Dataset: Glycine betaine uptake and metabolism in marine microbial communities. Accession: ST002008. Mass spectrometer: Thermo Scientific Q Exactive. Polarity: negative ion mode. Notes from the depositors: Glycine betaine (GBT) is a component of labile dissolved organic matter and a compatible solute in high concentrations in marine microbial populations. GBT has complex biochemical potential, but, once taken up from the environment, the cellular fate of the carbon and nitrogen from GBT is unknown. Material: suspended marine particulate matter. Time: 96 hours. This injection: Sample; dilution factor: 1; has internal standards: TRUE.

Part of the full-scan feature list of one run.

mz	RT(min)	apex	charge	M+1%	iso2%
140.046	15.21	2.4e5	-	-	-
111.019	15.21	2.3e5	-	-	-
134.071	15.21	2.3e5	-	-	-
114.019	15.21	2.2e5	-	-	-
146.072	15.21	2.2e5	-	-	-
187.062	15.21	2.1e5	-	-	-
96.056	15.21	2.0e5	-	-	-
119.024	15.21	2.0e5	-	-	-
161.046	15.21	2.0e5	-	-	-
210.078	15.21	2.0e5	-	-	-
201.078	15.21	1.9e5	-	-	-
166.061	15.21	1.9e5	-	-	-
150.030	15.21	1.8e5	-	-	-
165.078	15.21	1.7e5	-	-	-
184.062	15.21	1.7e5	-	-	-
96.008	15.21	1.6e5	-	-	-
146.035	15.21	1.6e5	-	-	-
98.035	15.21	1.5e5	-	-	-
228.089	15.21	1.5e5	-	-	-
203.094	15.21	1.4e5	-	-	-
61.004	15.22	2.5e5	-	-	-
228.015	15.22	2.0e5	-	-	-
129.091	15.22	1.4e5	-	-	-
190.974	15.24	2.5e5	-	-	-
256.947	15.24	1.6e5	-	-	-
88.003	15.24	1.5e5	-	-	-
105.045	15.25	5.9e5	-	-	-
107.024	15.25	5.8e5	-	-	-
124.051	15.25	4.9e5	-	-	-
93.033	15.25	4.6e5	-	-	-
111.055	15.25	4.6e5	-	-	-
175.062	15.25	4.4e5	-	-	-
121.040	15.25	3.7e5	-	-	-
189.078	15.25	3.5e5	-	-	-
65.997	15.25	3.5e5	-	-	-
177.078	15.25	2.8e5	-	-	-
216.089	15.25	2.3e5	-	-	-
202.073	15.25	2.2e5	-	-	-
152.046	15.25	2.2e5	-	-	-
134.981	15.25	1.9e5	-	-	-
110.043	15.25	1.7e5	-	-	-
72.008	15.25	1.7e5	-	-	-
185.083	15.25	1.5e5	-	-	-
94.029	15.25	1.2e5	-	-	-
98.024	15.27	4.8e5	-	-	-
137.035	15.27	2.6e5	-	-	-
144.056	15.27	2.1e5	-	-	-
205.073	15.27	1.5e5	-	-	-
112.985	15.28	1.3e5	-	-	-
132.983	15.30	5.2e5	-	-	-
91.021	15.30	2.7e5	-	-	-
256.911	15.30	2.0e5	-	-	-
85.028	15.30	1.8e5	-	-	-
123.019	15.30	9.2e4	-	-	-
136.051	15.31	4.4e5	-	-	-
199.170	15.35	7.8e4	-	-	-
61.017	15.36	6.1e5	-	-	-
61.009	15.36	1.9e5	-	-	-
214.080	15.38	1.7e5	-	-	-
103.998	15.38	1.3e5	-	-	-
131.035	15.39	6.6e5	-	-	-
118.040	15.39	6.5e5	-	-	-
90.009	15.39	2.4e5	-	-	-
144.056	15.39	2.0e5	-	-	-
205.159	15.41	2.2e5	-	-	-
214.933	15.41	1.3e5	-	-	-
60.973	15.42	1.3e5	-	-	-
61.010	15.44	1.3e5	-	-	-
161.046	15.44	1.1e5	-	-	-
322.919	15.44	8.8e4	-	-	-
100.039	15.46	1.0e5	-	-	-
215.074	15.47	2.4e5	-	-	-
146.035	15.47	9.9e4	-	-	-
304.920	15.47	9.2e4	-	-	-
60.974	15.51	1.5e5	-	-	-
244.904	15.51	9.3e4	-	-	-
61.004	15.52	2.3e5	-	-	-
60.979	15.54	2.2e5	-	-	-
88.003	15.55	1.0e5	-	-	-
158.993	15.57	1.3e5	-	-	-
286.889	15.57	1.1e5	-	-	-
117.928	15.60	1.3e5	-	-	-
194.905	15.60	8.1e4	-	-	-
105.935	15.62	1.5e5	-	-	-
265.910	15.63	2.3e5	-	-	-
245.914	15.63	1.0e5	-	-	-
114.935	15.65	2.0e5	-	-	-
101.023	15.66	9.8e4	-	-	-
191.975	15.66	9.3e4	-	-	-
122.967	15.66	7.7e4	-	-	-
60.870	15.68	6.5e5	-	-	-
230.967	15.70	8.1e4	-	-	-
61.010	15.71	1.8e5	-	-	-
304.921	15.71	1.3e5	-	-	-
72.008	15.71	1.2e5	-	-	-
177.078	15.73	1.2e5	-	-	-
129.091	15.73	9.6e4	-	-	-
174.974	15.76	1.0e5	-	-	-
60.980	15.77	2.3e5	-	-	-
198.956	15.77	1.1e5	-	-	-
61.017	15.79	4.6e5	-	-	-
173.046	15.79	7.9e4	-	-	-
209.009	15.81	6.2e5	-	-	-
245.914	15.81	1.3e5	-	-	-
112.985	15.81	9.1e4	-	-	-
60.870	15.82	7.3e5	-	-	-
134.035	15.82	2.7e5	-	-	-
88.003	15.82	1.2e5	-	-	-
61.001	15.84	7.1e5	-	-	-
66.009	15.84	3.0e5	-	-	-
202.073	15.84	1.9e5	-	-	-
102.055	15.84	8.7e4	-	-	-
165.019	15.85	3.7e5	-	-	-
61.006	15.85	1.2e5	-	-	-
61.003	15.87	2.6e5	-	-	-
108.019	15.87	2.0e5	-	-	-
190.073	15.87	1.4e5	-	-	-
60.958	15.87	1.3e5	-	-	-
165.078	15.88	1.0e5	-	-	-
236.915	15.88	8.2e4	-	-	-
107.037	15.90	9.9e4	-	-	-
256.947	15.92	1.4e5	-	-	-
248.922	15.92	1.3e5	-	-	-
61.037	15.92	1.2e5	-	-	-
61.017	15.95	6.6e5	-	-	-
222.915	15.95	1.5e5	-	-	-
166.054	15.95	1.2e5	-	-	-
203.929	15.95	8.9e4	-	-	-
119.024	15.95	8.3e4	-	-	-
61.027	15.96	2.6e5	-	-	-
61.998	15.98	1.9e5	-	-	-
61.010	15.98	1.2e5	-	-	-
117.018	15.99	1.3e5	-	-	-
304.921	15.99	1.1e5	-	-	-
266.411	16.04	8.4e4	-	-	-
60.870	16.06	6.9e5	-	-	-
101.023	16.07	1.1e5	-	-	-
339.905	16.09	1.8e5	-	-	-
105.045	16.10	3.5e5	-	-	-
210.078	16.10	1.3e5	-	-	-
256.911	16.12	1.4e5	-	-	-
173.083	16.12	1.2e5	-	-	-
60.870	16.14	6.4e5	-	-	-
171.067	16.14	5.1e5	-	-	-
172.062	16.14	2.4e5	-	-	-
210.059	16.14	1.9e5	-	-	-
160.051	16.14	1.8e5	-	-	-
80.011	16.14	1.5e5	-	-	-
112.998	16.14	1.3e5	-	-	-
118.040	16.15	7.3e5	-	-	-
130.040	16.15	7.1e5	-	-	-
163.062	16.15	6.7e5	-	-	-
121.051	16.15	6.5e5	-	-	-
122.035	16.15	5.3e5	-	-	-
157.051	16.15	5.1e5	-	-	-
159.067	16.15	4.8e5	-	-	-
90.009	16.15	4.1e5	-	-	-
133.051	16.15	3.8e5	-	-	-
147.067	16.15	3.5e5	-	-	-
202.073	16.15	2.5e5	-	-	-
133.040	16.15	2.4e5	-	-	-
116.024	16.15	2.3e5	-	-	-
119.024	16.15	1.9e5	-	-	-
144.056	16.15	1.9e5	-	-	-
184.062	16.15	1.8e5	-	-	-
146.072	16.15	1.8e5	-	-	-
146.035	16.15	1.7e5	-	-	-
89.013	16.15	1.7e5	-	-	-
135.055	16.15	1.7e5	-	-	-
120.019	16.15	1.5e5	-	-	-
191.094	16.15	1.4e5	-	-	-
225.089	16.15	1.2e5	-	-	-
198.956	16.15	1.1e5	-	-	-
161.083	16.15	1.0e5	-	-	-
185.083	16.15	1.0e5	-	-	-
199.062	16.15	8.6e4	-	-	-
249.970	16.17	1.9e5	-	-	-
216.089	16.17	1.6e5	-	-	-
61.017	16.18	3.6e5	-	-	-
108.019	16.20	3.6e5	-	-	-
112.039	16.20	1.2e5	-	-	-
204.089	16.20	8.9e4	-	-	-
60.979	16.21	3.6e5	-	-	-
149.046	16.21	2.9e5	-	-	-
107.037	16.21	1.3e5	-	-	-
178.062	16.21	1.1e5	-	-	-
88.003	16.21	7.9e4	-	-	-
92.024	16.23	8.4e5	-	-	-
66.009	16.23	8.3e5	-	-	-
136.051	16.23	7.5e5	-	-	-
82.029	16.23	7.1e5	-	-	-
86.024	16.23	5.3e5	-	-	-
107.024	16.23	4.5e5	-	-	-
110.035	16.23	4.2e5	-	-	-
107.043	16.23	4.0e5	-	-	-
97.040	16.23	3.8e5	-	-	-
61.004	16.23	2.2e5	-	-	-
152.046	16.23	2.2e5	-	-	-
166.062	16.23	1.7e5	-	-	-
140.046	16.23	1.7e5	-	-	-
